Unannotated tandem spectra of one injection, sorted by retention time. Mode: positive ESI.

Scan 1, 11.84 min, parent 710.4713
365.140 3
706.140 1
706.484 14
706.680 1
706.819 100
707.154 62
707.489 28
707.826 9
708.153 4

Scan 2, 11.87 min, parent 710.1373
365.138 4
366.140 1
706.150 7
706.485 98
706.652 1
706.686 1
706.819 100
707.033 1
707.153 59
707.489 25
707.819 6
708.154 3

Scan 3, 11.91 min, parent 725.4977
380.240 5
409.771 5
438.285 7
525.351 7
706.144 10
706.477 12
725.496 100

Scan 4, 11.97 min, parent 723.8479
380.250 71
409.266 70
467.314 100
505.341 68
621.420 61
709.797 47
710.150 55

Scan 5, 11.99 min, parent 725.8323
117.092 2
175.132 2
186.122 2
313.202 2
331.212 2
371.247 2
380.247 2
380.746 2
389.245 2
409.267 3
438.286 4
438.788 2
447.300 2
467.311 4
496.334 2
496.830 2
525.349 3
554.381 2
563.385 3
661.446 3
679.463 2
706.477 2
723.990 1
725.831 100

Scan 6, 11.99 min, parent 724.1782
351.222 45
389.265 47
400.261 42
409.272 64
409.765 45
438.289 77
438.791 55
447.297 46
467.314 56
496.336 46
505.345 48
525.353 100
563.377 60
621.414 83
679.460 84
680.468 66

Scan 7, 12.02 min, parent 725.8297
186.124 2
190.903 1
380.245 2
389.250 2
409.268 2
410.277 1
438.288 2
438.800 1
447.294 2
448.303 1
467.313 4
467.808 2
496.342 3
496.817 2
505.338 2
525.849 1
554.379 2
563.372 2
621.415 2
679.462 3
680.467 2
706.148 1
725.830 100

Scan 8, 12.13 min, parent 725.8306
117.087 1
186.121 1
313.199 1
331.209 1
337.105 1
351.230 1
380.246 2
380.750 1
389.252 1
409.264 1
438.285 1
438.798 1
447.292 2
467.311 2
467.806 2
496.331 1
496.839 1
505.335 1
525.346 1
525.854 1
554.372 1
563.377 1
583.396 1
621.422 1
679.460 2
680.467 1
725.830 100

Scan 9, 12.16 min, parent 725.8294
158.965 1
186.125 1
216.922 1
218.914 1
226.950 2
320.868 1
351.229 1
371.241 1
380.245 1
389.251 1
409.268 2
409.771 1
429.789 1
438.284 2
438.792 1
447.287 1
467.314 2
467.811 1
496.330 1
496.826 2
505.339 1
506.338 1
553.859 1
554.378 1
563.380 1
621.404 1
670.460 1
680.461 1
706.138 1
706.472 1
706.821 1
725.828 100

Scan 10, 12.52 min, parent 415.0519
105.033 30
149.061 100
150.067 10
150.985 12
168.992 3
177.001 3
192.973 3
195.008 12
212.985 16
230.996 4
239.002 22
240.005 4
265.015 5
283.028 29
284.030 4

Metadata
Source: Homo sapiens
MS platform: maXis
Preparation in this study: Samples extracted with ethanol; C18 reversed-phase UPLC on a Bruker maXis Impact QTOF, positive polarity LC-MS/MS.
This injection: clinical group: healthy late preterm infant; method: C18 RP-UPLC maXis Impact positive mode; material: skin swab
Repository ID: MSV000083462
